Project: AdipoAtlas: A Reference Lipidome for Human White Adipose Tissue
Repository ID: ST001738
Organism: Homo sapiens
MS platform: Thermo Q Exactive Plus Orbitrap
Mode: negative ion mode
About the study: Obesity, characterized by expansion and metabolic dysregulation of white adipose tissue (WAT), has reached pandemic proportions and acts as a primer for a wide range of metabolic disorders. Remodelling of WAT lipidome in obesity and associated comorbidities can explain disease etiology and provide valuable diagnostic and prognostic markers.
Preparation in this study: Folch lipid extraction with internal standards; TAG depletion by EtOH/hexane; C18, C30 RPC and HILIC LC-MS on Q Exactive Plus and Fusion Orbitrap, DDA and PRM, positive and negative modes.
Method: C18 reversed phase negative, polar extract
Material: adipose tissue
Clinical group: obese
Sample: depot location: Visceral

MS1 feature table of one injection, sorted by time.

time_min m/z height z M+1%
18.52 789.612 1.6e5 1 42
18.52 857.572 9.1e4 - -
18.52 752.561 4.6e4 1 30
18.52 992.582 4.5e4 1 48
18.55 924.557 7.5e4 1 56
18.56 924.594 1.1e5 - -
18.56 858.614 1.1e5 1 21
18.56 764.572 6.6e4 - -
18.56 831.557 4.5e4 1 27
18.56 898.541 4.0e4 - -
18.60 762.565 7.1e5 1 43
18.60 856.569 2.3e5 - -
18.60 830.553 1.1e5 - -
18.60 1261.814 7.8e4 1 66
18.60 925.599 5.9e4 1 36
18.61 160.976 8.1e4 - -
18.61 906.584 4.4e4 1 57
18.62 134.865 8.5e5 - -
18.62 856.607 7.6e5 1 51
18.62 838.596 2.9e5 1 48
18.62 818.592 2.6e5 1 51
18.62 768.554 1.6e5 1 47
18.62 886.579 4.2e4 1 40
18.63 680.515 5.4e4 - -
18.65 728.550 5.2e4 - -
18.66 681.511 1.9e5 1 45
18.66 674.513 5.8e4 1 41
18.67 768.516 2.3e5 1 43
18.67 134.865 8.1e5 - -
18.67 115.921 3.0e5 - -
18.67 836.503 6.7e4 - -
18.67 815.628 4.1e4 1 49
18.68 653.491 4.0e4 - -
18.69 158.975 3.3e5 - -
18.72 707.527 1.3e5 - -
18.72 820.538 7.5e4 - -
18.73 100.933 1.6e5 - -
18.73 753.553 8.3e4 - -
18.73 955.509 4.0e4 1 34
18.75 818.532 5.3e5 1 48
18.75 816.612 1.9e5 1 57
18.75 954.506 7.6e4 - -
18.75 708.530 5.3e4 - -
18.76 134.865 9.0e5 - -
18.76 776.560 3.1e5 1 48
18.76 886.519 1.6e5 1 51
18.76 1236.802 6.8e4 - -
18.76 1022.493 4.2e4 1 36
18.76 159.975 4.0e4 - -
18.80 766.587 4.4e4 - -
18.80 844.547 4.4e4 - -
18.81 790.597 6.9e5 1 47
18.81 858.584 1.1e5 1 54
18.81 1235.798 9.6e4 - -
18.84 160.976 8.5e4 - -
18.85 254.917 5.4e4 - -
18.86 134.865 8.7e5 - -
18.86 164.927 6.5e4 - -
18.87 226.966 2.4e5 - -
18.87 446.906 1.0e5 - -
18.87 520.910 5.8e4 - -
18.87 678.529 4.5e4 1 44
18.88 248.960 6.6e5 - -
18.88 316.948 4.4e5 - -
18.88 384.935 1.8e5 - -
18.88 514.893 6.4e4 - -
18.89 158.978 6.0e5 - -
18.89 814.597 5.2e5 1 50
18.89 764.581 3.5e5 1 48
18.89 600.513 2.5e5 1 37
18.89 840.612 1.9e5 1 45
18.89 662.573 1.3e5 1 55
18.89 452.923 1.1e5 1 11
18.89 294.953 1.1e5 - -
18.89 627.532 8.7e4 1 31
18.89 792.603 8.6e4 - -
18.89 882.584 8.2e4 1 52
18.89 129.976 7.5e4 - -
18.89 770.570 7.2e4 1 50
18.89 832.569 5.6e4 - -
18.89 844.606 4.9e4 1 50
18.89 926.571 4.0e4 1 66
18.89 950.571 4.0e4 1 53
18.90 310.931 2.3e5 1 7
18.90 378.918 2.0e5 1 8
18.90 102.957 1.1e5 - -
18.90 306.919 7.5e4 - -
18.90 186.929 6.4e4 - -
18.90 883.626 5.3e4 1 31
18.91 104.954 4.5e4 - -
18.93 362.941 9.7e4 - -
18.93 882.623 9.2e4 - -
18.93 238.932 7.1e4 - -
18.95 160.976 8.7e4 - -
18.97 930.506 4.6e4 1 50
18.98 636.557 1.2e6 1 40
18.98 134.865 8.4e5 - -
18.98 688.588 2.8e5 1 49
18.98 794.532 2.5e5 1 49
18.98 626.528 1.3e5 - -
18.98 794.570 1.0e5 1 45
18.98 862.519 9.3e4 1 50
18.98 965.618 4.8e4 - -
18.98 678.559 3.8e4 1 69
18.99 628.524 4.0e4 - -
19.00 653.547 4.5e4 1 43
19.05 923.647 3.1e5 1 51
19.05 991.634 1.2e5 1 52
19.05 800.581 7.8e4 1 53
19.05 640.552 5.1e4 1 40
19.05 1059.622 4.3e4 1 58
19.05 134.865 7.5e5 - -
19.05 795.635 4.1e4 1 54
19.07 941.683 5.3e4 - -
19.07 966.695 3.9e4 1 66
19.09 132.868 1.2e6 - -
19.10 748.528 5.8e4 1 61
19.11 722.513 1.6e5 1 43
19.11 859.626 9.7e4 - -
19.11 940.679 9.3e4 - -
19.13 226.966 1.5e5 - -
19.14 804.632 1.0e6 - -
19.14 858.623 1.7e5 - -
19.14 872.619 1.3e5 - -
19.14 939.602 9.2e4 1 52
19.14 806.637 6.1e4 1 16
19.16 608.562 3.9e4 - -
19.17 871.615 2.9e5 - -
19.17 873.622 4.9e4 - -
19.18 805.635 2.7e5 - -
19.18 776.560 4.7e4 1 54
19.19 743.604 4.8e4 1 56
19.21 609.556 6.3e4 - -
19.22 313.078 4.7e4 - -
19.24 806.592 7.9e5 1 44
19.24 752.560 2.8e5 - -
19.24 239.059 6.0e4 - -
19.25 772.585 5.0e4 1 55
19.25 962.564 4.1e4 - -
19.26 132.868 1.0e6 - -
19.27 744.555 1.0e6 1 44
19.27 900.594 6.5e5 1 50
19.27 968.582 2.1e5 1 48
19.27 897.631 1.8e5 1 51
19.27 753.563 1.3e5 - -
19.27 874.579 9.8e4 1 59
19.27 808.598 9.6e4 - -
19.27 800.626 8.0e4 - -
19.27 612.557 7.7e4 1 50
19.27 714.544 5.4e4 1 52
19.27 820.548 4.0e4 - -
19.28 134.865 6.3e5 - -
19.28 822.579 6.7e4 - -
19.28 880.529 3.8e4 - -
19.30 226.966 1.5e5 - -
19.30 813.546 5.9e4 1 29
19.33 801.629 4.0e4 - -
19.33 916.680 3.8e4 1 51
19.34 812.542 1.2e5 - -
19.34 699.516 4.3e4 - -
19.35 134.865 6.7e5 - -
19.37 698.513 9.3e4 - -
19.37 1036.569 7.5e4 - -
19.37 826.641 3.9e4 - -
19.38 160.976 1.0e5 - -
19.38 135.010 5.8e4 - -
19.38 965.618 5.6e4 - -
19.40 105.017 6.3e4 - -
19.44 676.588 1.1e5 1 50
19.44 115.021 7.3e4 - -
19.44 1037.572 3.8e4 - -
19.48 160.976 1.1e5 - -
19.49 248.960 9.5e5 - -
19.49 256.955 5.7e4 - -
19.52 778.576 2.9e5 - -
19.52 624.557 2.7e5 1 43
19.52 846.563 5.3e4 1 69
19.55 172.958 8.6e4 - -
19.56 779.579 1.4e5 - -
19.56 159.975 7.1e4 - -
19.57 158.978 8.8e5 - -
19.58 780.582 3.8e4 - -
19.59 248.960 1.2e6 - -
19.59 650.573 1.2e5 - -
19.59 875.686 7.3e4 1 54
19.59 116.921 5.9e4 - -
19.59 713.556 3.8e4 - -
19.60 226.966 4.6e5 - -
19.60 648.594 5.3e4 1 60
19.60 726.625 3.9e4 - -
19.63 115.921 4.4e5 - -
19.63 709.543 1.5e5 1 45
19.63 655.507 1.0e5 1 53
19.63 682.531 7.7e4 - -
19.63 668.546 4.9e4 1 38
19.63 158.978 9.7e5 - -
19.63 139.007 3.5e5 - -
19.63 683.527 3.1e5 1 40
19.63 293.176 9.7e4 - -
19.63 712.553 8.5e4 - -
19.63 639.520 7.9e4 1 43
19.63 766.539 7.9e4 1 51
19.63 665.536 7.5e4 1 49
19.63 629.492 7.5e4 - -
19.63 658.518 7.1e4 1 33
19.63 984.706 6.3e4 1 63
19.63 651.576 5.8e4 1 30
19.63 716.524 5.0e4 1 47
19.63 597.566 4.4e4 - -
19.63 1179.781 4.2e4 1 49
19.63 708.547 4.1e4 - -
19.64 226.966 5.0e5 1 13
19.66 243.947 4.6e4 - -
19.66 872.683 4.6e4 - -
19.67 527.447 2.7e5 - -
19.67 294.953 2.4e5 - -
19.67 596.562 1.1e5 - -
19.67 1178.778 6.8e4 - -
19.67 440.889 6.6e4 - -
19.67 288.936 6.3e4 - -
19.68 160.976 1.4e5 - -
19.68 304.914 7.9e4 - -
19.69 112.987 4.0e4 - -
19.70 100.933 2.7e5 - -
19.70 528.450 1.1e5 1 18
19.70 249.964 6.6e4 - -
19.70 390.892 5.0e4 - -
19.70 101.934 3.8e4 - -
19.70 806.648 3.8e4 - -
19.71 158.975 5.7e5 - -
19.71 310.931 4.6e5 1 7
19.71 639.568 8.8e4 - -
19.71 317.951 6.5e4 - -
19.72 520.910 2.5e5 1 10
19.72 322.904 8.4e4 - -
19.72 657.513 5.9e4 - -
19.72 508.876 5.9e4 - -
19.73 134.865 1.2e6 - -
19.73 362.941 2.8e5 1 11
19.73 100.905 1.6e5 - -
19.73 805.645 7.9e4 - -
19.73 400.909 4.6e4 - -
19.73 576.864 4.3e4 - -
19.73 296.951 3.7e4 - -
19.74 316.948 1.2e6 - -
19.74 612.549 2.8e5 1 42
19.74 129.976 1.5e5 - -
19.74 332.922 5.2e4 - -
19.74 640.571 4.5e4 - -
19.74 170.944 3.9e4 - -
19.75 384.935 5.9e5 1 7
19.75 378.918 5.2e5 1 8
19.75 452.923 4.2e5 1 9
19.75 446.906 3.0e5 1 10
19.75 582.881 1.3e5 1 15
19.75 442.894 9.5e4 - -
19.75 650.868 7.5e4 - -
19.75 656.885 6.6e4 - -
19.75 468.896 5.0e4 - -
19.75 498.916 4.4e4 - -
19.76 514.893 2.3e5 1 9
19.76 306.919 1.9e5 - -
19.76 238.932 1.7e5 - -
19.76 588.898 1.5e5 - -
19.76 254.917 1.2e5 - -
19.76 186.929 1.2e5 - -
19.76 164.927 1.1e5 - -
19.76 374.906 1.1e5 - -
19.76 674.609 8.5e4 1 55
19.76 430.928 8.3e4 - -
19.76 510.881 7.5e4 - -
19.76 232.915 5.8e4 - -
19.76 436.877 5.5e4 - -
19.76 504.864 4.0e4 - -
19.76 718.855 4.0e4 - -
19.76 424.911 3.8e4 - -
19.76 102.957 2.3e5 - -
19.76 146.961 1.8e5 - -
19.76 100.904 1.2e5 - -
19.76 368.889 7.8e4 - -
19.76 308.916 6.9e4 - -
19.76 240.929 5.9e4 - -
19.76 372.901 4.4e4 - -
19.76 376.903 4.0e4 - -
19.77 104.954 9.3e4 - -
19.77 102.902 7.3e4 - -
19.78 300.902 5.3e4 - -
19.80 134.865 1.2e6 - -
19.80 817.644 4.7e5 1 51
19.80 1263.830 6.2e4 1 77
19.80 742.539 4.5e4 1 51
19.81 953.618 4.6e4 - -
19.83 885.631 1.2e5 - -
19.83 656.556 4.9e4 1 56
19.84 1006.696 3.8e4 1 72
19.87 664.589 9.8e5 1 40
19.87 729.563 5.2e5 - -
19.87 1016.725 4.6e5 1 61
19.87 796.547 2.2e5 1 51
19.87 654.560 1.7e5 1 47
19.87 1084.712 1.4e5 - -
19.87 1152.762 8.9e4 - -
19.87 912.650 8.5e4 - -
19.87 239.060 5.2e4 - -
19.87 865.538 4.0e4 - -
19.88 134.865 1.0e6 - -
19.88 932.522 4.9e4 1 47
19.89 886.634 5.2e4 - -
19.90 728.560 1.1e6 - -
19.90 1018.731 8.6e4 1 39
19.91 911.647 1.4e5 - -
19.91 730.566 1.3e5 1 17
19.91 1085.716 8.3e4 - -
19.93 134.865 1.1e6 - -
19.93 816.612 2.5e5 1 43
19.93 758.591 1.5e5 1 50
19.93 716.600 1.2e5 1 53
19.93 778.576 1.1e5 1 62
19.93 864.534 8.6e4 - -
19.93 804.579 8.2e4 1 61
19.94 680.575 1.1e6 1 51
19.94 843.659 6.3e5 1 54
19.94 707.594 3.9e5 1 45
19.94 644.596 8.5e4 1 49
19.94 979.634 7.1e4 1 52
19.94 1153.765 6.4e4 - -
19.94 734.630 5.4e4 1 51
19.94 884.600 5.4e4 1 44
19.94 702.544 4.8e4 - -
19.95 134.865 9.6e5 - -
20.09 754.575 5.0e4 - -
20.09 706.560 3.9e4 1 41
20.10 1061.637 1.5e5 1 56
20.10 160.976 1.1e5 - -
20.11 925.662 1.2e6 1 51
20.11 993.650 3.9e5 1 57
20.11 178.978 1.7e5 - -
20.11 990.709 1.5e5 1 54
20.11 797.651 1.5e5 1 54
20.11 818.628 1.4e5 1 58
20.11 628.544 1.4e5 1 39
20.11 655.563 1.3e5 1 21
20.11 847.646 1.3e5 1 54
20.11 792.612 1.0e5 1 45
20.11 987.633 8.0e4 1 60
20.11 915.634 6.4e4 1 56
20.11 1129.624 5.9e4 1 80
20.11 102.854 5.5e4 - -
20.11 618.580 4.3e4 - -
20.11 874.665 4.1e4 - -
20.11 983.621 3.9e4 1 76
20.12 1055.620 4.9e4 - -
20.12 648.593 3.8e4 - -
20.14 750.544 1.5e5 1 43
20.15 732.576 6.7e4 - -
20.15 701.532 3.8e4 - -
20.16 654.560 2.7e5 - -
20.16 855.676 1.5e5 - -
20.16 968.711 8.3e4 1 62
20.16 682.583 3.9e4 - -
20.16 657.559 3.9e4 - -
20.19 854.672 2.5e5 - -
20.19 700.528 7.7e4 - -
20.19 656.555 7.0e4 - -
20.22 856.679 4.2e4 - -
20.24 844.644 3.8e4 1 41
20.24 922.660 3.7e4 - -
20.25 160.976 1.3e5 - -
20.25 883.691 4.3e4 1 70
20.26 134.865 7.6e5 - -
20.28 637.598 5.0e4 - -
20.34 899.647 8.1e5 1 50
20.34 134.865 7.8e5 - -
20.34 710.630 1.3e5 1 45
20.34 636.593 1.1e5 - -
20.34 771.635 9.6e4 1 51
20.34 821.631 8.7e4 1 50
20.34 726.544 8.3e4 - -
20.34 860.638 6.5e4 1 54
20.34 889.618 5.9e4 - -
20.34 961.617 5.4e4 1 48
20.34 969.640 5.2e4 - -
20.35 178.978 1.9e5 - -
20.39 872.694 6.7e4 - -
20.41 678.604 5.7e5 1 49
20.41 828.657 3.6e5 1 53
20.41 967.634 2.7e5 1 62
20.41 1035.621 1.1e5 1 65
20.41 451.291 8.3e4 1 23
20.41 896.644 5.5e4 1 57
20.41 1103.609 5.5e4 - -
20.41 668.575 4.8e4 - -
20.41 640.589 4.6e4 - -
20.41 692.621 4.0e4 - -
20.42 871.691 1.3e5 - -
20.42 901.653 1.3e5 - -
20.49 134.865 8.4e5 - -
20.50 704.620 1.9e5 1 46
20.50 239.060 4.4e4 - -
20.50 834.624 3.9e4 1 47
